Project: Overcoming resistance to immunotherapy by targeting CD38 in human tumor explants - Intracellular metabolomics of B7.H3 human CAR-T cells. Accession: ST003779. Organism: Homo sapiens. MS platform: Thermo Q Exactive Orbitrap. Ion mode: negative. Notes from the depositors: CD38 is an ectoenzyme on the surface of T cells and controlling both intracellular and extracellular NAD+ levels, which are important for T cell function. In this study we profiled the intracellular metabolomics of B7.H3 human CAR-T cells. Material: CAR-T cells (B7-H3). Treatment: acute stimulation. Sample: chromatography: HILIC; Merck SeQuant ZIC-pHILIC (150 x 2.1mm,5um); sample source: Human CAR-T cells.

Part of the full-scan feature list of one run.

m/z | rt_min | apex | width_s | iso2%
363.084 | 8.81 | 1.4e6 | 8 | -
162.839 | 8.83 | 1.4e6 | 8 | -
292.072 | 8.84 | 1.4e7 | 9 | 33
242.079 | 8.84 | 1.4e7 | 9 | -
364.118 | 8.84 | 1.7e6 | 11 | -
170.093 | 8.86 | 1.8e6 | 14 | -
439.148 | 8.86 | 1.7e6 | 14 | -
197.807 | 8.88 | 2.4e6 | 8 | -
195.810 | 8.88 | 1.7e6 | 8 | -
132.868 | 8.88 | 1.5e6 | 23 | -
353.089 | 8.90 | 6.0e6 | 7 | -
337.105 | 8.90 | 2.7e6 | 7 | -
352.093 | 8.90 | 1.4e6 | 6 | -
171.006 | 8.92 | 2.0e7 | 10 | -
318.095 | 8.92 | 1.5e7 | 9 | 2
337.058 | 8.92 | 8.8e6 | 14 | -
256.095 | 8.92 | 5.8e6 | 11 | -
365.053 | 8.92 | 5.7e6 | 14 | 3
197.022 | 8.92 | 4.5e6 | 10 | -
309.063 | 8.94 | 4.5e6 | 14 | 26
353.053 | 8.94 | 3.1e6 | 14 | -
336.062 | 8.94 | 2.2e6 | 14 | -
364.056 | 8.94 | 1.5e6 | 14 | -
422.143 | 8.96 | 3.6e6 | 8 | -
165.046 | 8.96 | 1.5e6 | 14 | -
331.088 | 8.98 | 3.9e6 | 9 | -
130.051 | 8.98 | 2.0e6 | 11 | -
191.036 | 8.98 | 1.5e6 | 13 | -
165.040 | 9.00 | 3.6e8 | 11 | 1
339.074 | 9.00 | 3.0e8 | 9 | 3
338.077 | 9.00 | 7.2e7 | 10 | -
269.013 | 9.02 | 5.4e6 | 15 | 5
353.070 | 9.02 | 4.4e6 | 10 | -
92.047 | 9.02 | 1.6e6 | 10 | -
94.980 | 9.04 | 2.1e7 | 18 | -
187.022 | 9.04 | 2.8e6 | 13 | -
268.017 | 9.05 | 1.4e6 | 15 | -
307.047 | 9.07 | 2.1e6 | 11 | -
87.009 | 9.09 | 2.3e6 | 24 | -
346.991 | 9.09 | 1.9e6 | 13 | 5
215.032 | 9.13 | 3.7e6 | 7 | 32
226.996 | 9.13 | 3.5e6 | 10 | 32
235.045 | 9.17 | 1.7e6 | 41 | -
346.056 | 9.19 | 2.2e6 | 10 | -
245.030 | 9.19 | 1.4e6 | 21 | -
133.014 | 9.25 | 1.4e6 | 49 | -
101.024 | 9.27 | 3.1e6 | 13 | -
94.980 | 9.29 | 1.7e7 | 7 | -
145.062 | 9.29 | 1.7e7 | 10 | 1
126.003 | 9.29 | 1.8e6 | 5 | -
165.019 | 9.29 | 1.5e6 | 13 | -
662.102 | 9.31 | 2.9e6 | 13 | 6
119.035 | 9.31 | 1.8e6 | 17 | 43
540.052 | 9.31 | 1.5e6 | 13 | -
115.003 | 9.34 | 6.6e6 | 7 | -
367.051 | 9.36 | 1.1e7 | 27 | 3
271.003 | 9.36 | 3.5e6 | 14 | -
125.010 | 9.36 | 2.1e6 | 12 | -
349.058 | 9.36 | 1.6e6 | 12 | -
128.035 | 9.36 | 1.5e6 | 16 | -
124.007 | 9.38 | 9.0e7 | 13 | 5
174.017 | 9.38 | 6.3e6 | 17 | -
249.021 | 9.38 | 1.6e6 | 9 | -
300.039 | 9.40 | 4.2e6 | 13 | 6
359.042 | 9.42 | 3.1e7 | 10 | 3
358.046 | 9.42 | 7.4e6 | 10 | -
375.037 | 9.42 | 4.0e6 | 12 | -
278.998 | 9.42 | 3.5e6 | 15 | -
131.046 | 9.42 | 2.2e6 | 10 | -
201.021 | 9.42 | 1.4e6 | 13 | -
175.024 | 9.44 | 3.9e8 | 14 | 1
351.056 | 9.44 | 1.1e7 | 13 | 3
115.003 | 9.44 | 1.0e7 | 12 | 1
317.032 | 9.44 | 7.5e6 | 14 | 3
316.035 | 9.44 | 2.1e6 | 13 | -
347.042 | 9.44 | 1.5e6 | 12 | -
100.985 | 9.46 | 2.5e6 | 8 | -
114.019 | 9.46 | 2.4e6 | 6 | -
322.021 | 9.46 | 1.7e6 | 10 | -
421.096 | 9.50 | 4.9e6 | 13 | -
94.980 | 9.54 | 2.1e7 | 18 | -
186.004 | 9.54 | 1.5e7 | 10 | 1
362.036 | 9.54 | 6.6e6 | 9 | 4
114.019 | 9.54 | 4.1e6 | 8 | -
261.072 | 9.56 | 4.6e6 | 12 | -
161.045 | 9.56 | 2.1e6 | 10 | -
273.025 | 9.67 | 5.5e6 | 12 | 2
243.014 | 9.69 | 1.3e7 | 12 | 2
171.030 | 9.69 | 1.9e6 | 12 | -
306.076 | 9.71 | 1.3e7 | 13 | 4
309.080 | 9.71 | 4.2e6 | 13 | 5
214.048 | 9.77 | 1.4e7 | 12 | -
219.050 | 9.77 | 1.8e6 | 14 | -
247.045 | 9.77 | 1.7e6 | 28 | -
319.078 | 9.83 | 1.7e6 | 13 | 10
146.046 | 9.86 | 1.4e8 | 9 | 1
174.040 | 9.86 | 2.8e7 | 10 | 1
128.035 | 9.86 | 1.9e7 | 10 | 1
152.059 | 9.86 | 1.1e7 | 9 | -
102.056 | 9.86 | 7.3e6 | 9 | -
182.058 | 9.86 | 4.9e6 | 12 | -
96.969 | 9.86 | 4.5e6 | 8 | -
315.080 | 9.86 | 3.5e6 | 9 | -
168.027 | 9.86 | 3.5e6 | 13 | -
244.059 | 9.88 | 3.2e6 | 13 | 17
94.980 | 9.90 | 2.0e7 | 24 | -
137.040 | 10.02 | 1.1e7 | 10 | -
132.030 | 10.04 | 2.0e7 | 9 | 1
75.009 | 10.06 | 3.8e6 | 10 | -
171.006 | 10.08 | 1.1e7 | 10 | -
426.022 | 10.08 | 6.9e6 | 14 | -
94.980 | 10.10 | 1.9e7 | 8 | -
435.078 | 10.12 | 6.5e6 | 15 | 4
160.025 | 10.13 | 2.7e6 | 34 | -
337.106 | 10.15 | 6.4e6 | 12 | 3
277.056 | 10.17 | 8.6e6 | 20 | 2
487.099 | 10.19 | 1.8e6 | 10 | -
346.007 | 10.19 | 1.6e6 | 16 | -
268.029 | 10.25 | 2.4e6 | 17 | -
164.056 | 10.27 | 5.1e7 | 17 | 1
351.102 | 10.27 | 2.3e6 | 14 | -
606.074 | 10.29 | 4.4e6 | 13 | 5
364.069 | 10.29 | 3.4e6 | 20 | 2
89.024 | 10.29 | 2.1e6 | 17 | -
186.038 | 10.29 | 2.0e6 | 17 | -
117.019 | 10.31 | 2.1e6 | 27 | -
382.079 | 10.31 | 1.6e6 | 13 | -
87.008 | 10.33 | 8.0e6 | 8 | -
99.008 | 10.39 | 3.2e6 | 9 | -
85.029 | 10.39 | 2.3e6 | 9 | -
336.105 | 10.42 | 1.5e6 | 34 | -
383.046 | 10.46 | 1.3e7 | 22 | -
99.008 | 10.46 | 4.5e6 | 5 | -
294.993 | 10.46 | 2.2e6 | 26 | -
165.040 | 10.48 | 4.9e6 | 23 | -
152.980 | 10.48 | 1.8e6 | 22 | -
76.970 | 10.48 | 1.6e6 | 103 | -
423.039 | 10.48 | 1.6e6 | 20 | -
409.043 | 10.50 | 4.7e7 | 16 | 4
391.032 | 10.50 | 3.7e7 | 16 | 4
94.980 | 10.50 | 2.4e7 | 27 | 1
87.008 | 10.50 | 1.6e7 | 10 | 1
390.036 | 10.50 | 9.1e6 | 17 | -
419.067 | 10.50 | 5.5e6 | 17 | 5
75.008 | 10.50 | 1.5e6 | 8 | -
191.019 | 10.52 | 8.3e7 | 22 | -
147.030 | 10.52 | 5.5e7 | 22 | 1
129.019 | 10.52 | 4.7e7 | 21 | 1
209.030 | 10.52 | 1.9e7 | 22 | 2
427.053 | 10.52 | 1.6e7 | 16 | 4
401.057 | 10.52 | 1.3e7 | 20 | -
101.024 | 10.52 | 1.2e7 | 20 | 1
408.046 | 10.52 | 1.2e7 | 16 | -
111.008 | 10.52 | 9.0e6 | 21 | -
99.009 | 10.52 | 4.6e6 | 12 | -
426.056 | 10.52 | 4.0e6 | 16 | -
85.029 | 10.52 | 3.4e6 | 16 | -
384.050 | 10.52 | 2.0e6 | 20 | -
245.030 | 10.52 | 1.9e6 | 15 | -
407.027 | 10.58 | 5.9e6 | 10 | -
425.037 | 10.58 | 3.5e6 | 10 | -
247.030 | 10.58 | 2.7e6 | 10 | -
207.014 | 10.58 | 2.7e6 | 12 | -
163.024 | 10.58 | 2.6e6 | 13 | -
406.031 | 10.58 | 1.6e6 | 13 | -
140.011 | 10.64 | 2.9e6 | 12 | -
94.980 | 10.68 | 2.2e7 | 7 | -
105.019 | 10.68 | 2.1e6 | 27 | -
390.981 | 10.68 | 1.4e6 | 80 | -
103.003 | 10.73 | 2.2e6 | 8 | -
258.061 | 10.75 | 1.9e6 | 9 | -
302.051 | 10.75 | 1.7e6 | 9 | -
226.035 | 10.75 | 1.4e6 | 8 | -
128.035 | 10.77 | 1.4e7 | 11 | -
172.025 | 10.77 | 6.0e6 | 11 | -
86.025 | 10.77 | 2.9e6 | 11 | -
337.088 | 10.83 | 1.6e6 | 19 | -
96.969 | 10.85 | 3.8e6 | 28 | -
177.004 | 10.85 | 3.0e6 | 15 | -
333.059 | 10.85 | 1.4e6 | 11 | -
105.019 | 10.87 | 1.7e7 | 16 | -
133.014 | 10.87 | 1.2e7 | 11 | 1
115.003 | 10.87 | 1.5e6 | 12 | -
365.053 | 10.89 | 3.2e6 | 8 | -
179.056 | 10.91 | 2.0e7 | 12 | 1
345.057 | 10.93 | 5.1e6 | 12 | 5
273.072 | 10.93 | 3.8e6 | 12 | -
243.062 | 10.93 | 1.6e6 | 12 | -
505.987 | 10.95 | 2.0e7 | 13 | 3
527.955 | 10.95 | 3.3e6 | 16 | 18
263.475 | 10.97 | 2.4e6 | 16 | -
426.022 | 10.97 | 1.9e6 | 15 | -
319.030 | 11.03 | 2.1e6 | 9 | -
245.030 | 11.03 | 1.9e6 | 10 | -
75.009 | 11.05 | 1.9e6 | 8 | -
136.033 | 11.06 | 2.8e6 | 5 | -
272.040 | 11.08 | 1.8e6 | 13 | -
393.011 | 11.10 | 5.0e6 | 14 | -
407.027 | 11.10 | 2.5e6 | 9 | -
75.009 | 11.14 | 1.5e6 | 14 | -
135.024 | 11.14 | 1.4e6 | 3 | -
415.036 | 11.16 | 2.9e6 | 16 | -
565.048 | 11.16 | 2.9e6 | 13 | -
423.022 | 11.18 | 2.6e8 | 14 | 4
135.030 | 11.18 | 2.4e8 | 20 | 1
422.026 | 11.18 | 6.4e7 | 14 | -
207.014 | 11.18 | 5.3e7 | 16 | 2
437.018 | 11.18 | 3.9e6 | 14 | -
310.988 | 11.18 | 3.8e6 | 30 | -
228.996 | 11.18 | 1.9e6 | 38 | -
459.000 | 11.18 | 1.8e6 | 14 | -
422.992 | 11.22 | 1.8e6 | 13 | -
307.047 | 11.22 | 1.7e6 | 13 | -
379.032 | 11.22 | 1.6e6 | 17 | -
135.034 | 11.22 | 1.4e6 | 19 | -
456.992 | 11.24 | 1.9e6 | 13 | -
135.025 | 11.24 | 1.7e6 | 17 | -
351.037 | 11.26 | 2.8e6 | 22 | -
156.030 | 11.32 | 9.1e6 | 20 | -
136.033 | 11.32 | 6.7e6 | 9 | -
239.003 | 11.32 | 1.9e6 | 40 | -
105.019 | 11.37 | 3.1e6 | 6 | -
388.965 | 11.39 | 2.7e6 | 23 | -
204.999 | 11.57 | 2.1e6 | 16 | -
335.006 | 11.61 | 2.4e6 | 9 | 4
178.982 | 11.61 | 1.5e6 | 12 | -
118.998 | 11.63 | 9.2e6 | 11 | 1
201.004 | 11.65 | 4.2e6 | 21 | -
300.949 | 11.65 | 1.6e6 | 12 | -
149.009 | 11.67 | 2.5e6 | 11 | -
263.051 | 11.71 | 2.1e6 | 11 | -
219.062 | 11.71 | 1.7e6 | 11 | -
88.988 | 11.82 | 4.3e6 | 6 | -
362.084 | 11.82 | 1.8e6 | 16 | -
305.051 | 11.82 | 1.4e6 | 8 | -
313.003 | 11.84 | 1.8e7 | 8 | 3
165.040 | 11.84 | 7.0e6 | 12 | 1
390.981 | 11.84 | 5.7e6 | 8 | 6
312.007 | 11.84 | 4.3e6 | 8 | -
209.030 | 11.84 | 4.2e6 | 11 | 2
389.985 | 11.84 | 1.5e6 | 8 | -
88.988 | 11.88 | 2.9e7 | 5 | -
345.057 | 11.90 | 1.5e6 | 13 | -
304.995 | 11.92 | 1.5e6 | 8 | -
132.995 | 11.94 | 2.7e6 | 5 | -
305.062 | 11.94 | 1.5e6 | 11 | -
307.011 | 11.96 | 5.0e6 | 9 | 3
290.946 | 11.96 | 2.8e6 | 19 | -
617.153 | 11.96 | 2.2e6 | 12 | 7
76.970 | 11.96 | 1.5e6 | 5 | -
88.988 | 11.98 | 1.3e8 | 12 | 1
220.939 | 11.98 | 2.6e7 | 11 | 4
298.916 | 11.98 | 2.0e7 | 8 | -
148.954 | 11.98 | 6.9e6 | 11 | 3
282.956 | 11.98 | 5.5e6 | 9 | -
376.894 | 11.98 | 4.5e6 | 8 | 11
482.960 | 11.98 | 2.4e6 | 13 | 5
299.915 | 11.98 | 2.1e6 | 8 | -
192.961 | 11.98 | 1.5e6 | 14 | -
204.979 | 12.00 | 2.3e6 | 8 | -
110.970 | 12.00 | 2.2e6 | 15 | -
94.980 | 12.02 | 2.4e7 | 16 | -
200.965 | 12.02 | 3.4e6 | 16 | -
210.972 | 12.04 | 1.9e7 | 20 | -
270.938 | 12.04 | 1.2e7 | 20 | -
287.953 | 12.04 | 9.7e6 | 20 | -
288.949 | 12.06 | 3.9e7 | 20 | -
209.975 | 12.06 | 4.7e6 | 20 | -
289.948 | 12.06 | 4.1e6 | 20 | -
269.942 | 12.06 | 3.0e6 | 19 | -
348.916 | 12.08 | 3.4e6 | 20 | 9
198.954 | 12.08 | 2.4e6 | 26 | -
365.930 | 12.08 | 2.1e6 | 20 | -
366.927 | 12.10 | 8.5e6 | 21 | 9
96.960 | 12.21 | 3.5e6 | 9 | -
372.970 | 12.27 | 8.7e6 | 13 | 6
294.993 | 12.27 | 6.4e6 | 14 | 4
371.974 | 12.27 | 2.3e6 | 12 | -
173.009 | 12.27 | 1.9e6 | 14 | -
293.996 | 12.29 | 1.6e6 | 14 | -
111.008 | 12.31 | 4.2e6 | 14 | -
129.019 | 12.31 | 2.1e6 | 18 | -
191.019 | 12.33 | 6.1e7 | 14 | 1
94.980 | 12.33 | 1.9e7 | 9 | -
321.046 | 12.51 | 2.7e6 | 12 | 3
261.025 | 12.53 | 1.8e6 | 13 | -
94.980 | 12.59 | 1.7e7 | 13 | -
317.062 | 12.59 | 1.8e6 | 13 | 3
175.024 | 12.67 | 1.9e6 | 14 | -
333.046 | 12.67 | 1.6e6 | 24 | -
319.030 | 12.75 | 2.9e6 | 13 | 3
94.980 | 12.85 | 1.7e7 | 15 | -
94.980 | 13.06 | 1.6e7 | 5 | -
94.980 | 13.10 | 1.5e7 | 10 | -
116.983 | 13.16 | 2.4e7 | 26 | 1
94.980 | 13.36 | 1.6e7 | 17 | -
189.004 | 13.40 | 1.6e7 | 11 | 1
347.025 | 13.54 | 7.9e6 | 15 | 3
142.998 | 13.56 | 2.1e6 | 15 | -
140.983 | 13.60 | 1.9e6 | 32 | -
94.980 | 13.62 | 1.6e7 | 16 | -
153.112 | 13.63 | 1.4e6 | 18 | -
320.062 | 13.73 | 5.5e6 | 13 | 3
127.003 | 13.73 | 5.0e6 | 15 | -
302.051 | 13.73 | 2.2e6 | 12 | 2
94.980 | 13.79 | 1.6e7 | 15 | -
94.980 | 14.01 | 1.6e7 | 40 | -
232.924 | 14.09 | 1.6e6 | 254 | -
173.104 | 14.13 | 9.9e6 | 19 | -
154.947 | 14.13 | 2.2e6 | 256 | -
131.082 | 14.13 | 1.7e6 | 19 | -
172.958 | 14.15 | 7.4e6 | 256 | -
183.112 | 14.15 | 4.7e6 | 19 | -
347.025 | 14.52 | 1.8e6 | 17 | 4
194.905 | 14.72 | 1.3e7 | 62 | -
272.883 | 14.72 | 5.6e6 | 62 | -
195.905 | 14.72 | 2.1e6 | 55 | -
116.928 | 14.72 | 1.4e6 | 33 | -
94.980 | 14.88 | 1.4e7 | 7 | -
94.980 | 14.99 | 1.4e7 | 5 | -
94.981 | 15.29 | 1.3e7 | 5 | -
94.980 | 15.43 | 1.4e7 | 6 | -
238.891 | 15.43 | 1.4e6 | 19 | -
94.980 | 15.55 | 1.4e7 | 23 | -
94.980 | 16.17 | 1.4e7 | 12 | -
94.980 | 16.63 | 1.4e7 | 22 | -
94.980 | 16.97 | 1.4e7 | 23 | -
94.980 | 17.45 | 1.3e7 | 31 | -
100.985 | 17.53 | 4.4e6 | 7 | -
96.988 | 17.72 | 3.7e6 | 7 | -
100.985 | 17.76 | 4.4e7 | 9 | -
738.758 | 17.82 | 9.5e6 | 16 | -
80.012 | 17.82 | 8.0e6 | 13 | -
145.983 | 17.82 | 3.2e6 | 25 | -
164.964 | 17.82 | 2.2e6 | 26 | -
860.049 | 17.82 | 1.8e6 | 14 | -
134.973 | 17.82 | 1.8e6 | 25 | -
772.247 | 17.82 | 1.6e6 | 14 | -
895.370 | 17.82 | 1.5e6 | 9 | -
162.967 | 17.82 | 1.5e6 | 21 | -
683.441 | 17.82 | 1.4e6 | 21 | -
188.939 | 17.84 | 5.3e7 | 14 | 2
184.967 | 17.84 | 2.0e7 | 24 | 2
824.726 | 17.84 | 1.9e7 | 18 | -
140.978 | 17.84 | 1.8e7 | 14 | -
206.949 | 17.84 | 1.8e7 | 22 | -
718.762 | 17.84 | 1.5e7 | 17 | -
632.793 | 17.84 | 1.1e7 | 16 | -
685.776 | 17.84 | 1.1e7 | 15 | -
930.690 | 17.84 | 1.0e7 | 18 | 5
791.741 | 17.84 | 5.0e6 | 17 | -
652.789 | 17.84 | 3.6e6 | 16 | 72
877.710 | 17.84 | 3.2e6 | 16 | -
908.707 | 17.84 | 3.1e6 | 16 | -
754.085 | 17.84 | 2.2e6 | 15 | -
719.263 | 17.84 | 1.7e6 | 11 | -
162.952 | 17.84 | 1.6e6 | 24 | -
792.243 | 17.84 | 1.5e6 | 8 | -
767.415 | 17.84 | 1.5e6 | 16 | -
739.259 | 17.84 | 1.4e6 | 17 | -
294.903 | 17.86 | 8.9e7 | 14 | 2
166.957 | 17.86 | 2.3e7 | 15 | 2
312.913 | 17.86 | 1.9e7 | 14 | 3
368.383 | 17.86 | 6.7e6 | 16 | -
314.899 | 17.86 | 6.0e6 | 17 | -
579.810 | 17.86 | 5.9e6 | 16 | -
348.387 | 17.86 | 4.6e6 | 17 | -
453.849 | 17.86 | 4.5e6 | 18 | -
526.827 | 17.86 | 3.4e6 | 16 | -
246.942 | 17.86 | 3.3e6 | 14 | -
844.724 | 17.86 | 3.3e6 | 20 | -
950.688 | 17.86 | 1.9e6 | 14 | -
732.092 | 17.86 | 1.6e6 | 16 | -
162.960 | 17.88 | 2.3e8 | 15 | -
228.931 | 17.88 | 2.0e8 | 14 | 1
400.867 | 17.88 | 1.5e8 | 13 | 2
334.895 | 17.88 | 1.4e8 | 13 | 2
268.924 | 17.88 | 8.8e7 | 13 | 2
347.885 | 17.88 | 5.3e7 | 18 | -
367.881 | 17.88 | 5.3e7 | 17 | -
100.985 | 17.88 | 4.9e7 | 8 | -
612.797 | 17.88 | 3.6e7 | 20 | 4
559.814 | 17.88 | 1.2e7 | 16 | -
144.975 | 17.88 | 9.8e6 | 24 | -
80.012 | 17.88 | 8.4e6 | 6 | -
96.988 | 17.88 | 5.2e6 | 24 | -
272.921 | 17.88 | 4.9e6 | 24 | -
401.369 | 17.88 | 4.3e6 | 21 | -
484.849 | 17.88 | 3.1e6 | 19 | -
633.295 | 17.88 | 2.0e6 | 13 | -
864.720 | 17.88 | 1.9e6 | 14 | -
440.860 | 17.89 | 5.7e7 | 13 | 3
122.967 | 17.89 | 5.2e7 | 24 | 1
506.831 | 17.89 | 3.3e7 | 13 | 4
546.823 | 17.89 | 2.3e7 | 13 | 4
665.779 | 17.89 | 1.2e7 | 17 | -
202.952 | 17.89 | 1.1e7 | 13 | -
771.745 | 17.89 | 6.2e6 | 18 | -
480.852 | 17.89 | 4.2e6 | 16 | -
825.729 | 17.89 | 2.4e6 | 15 | -
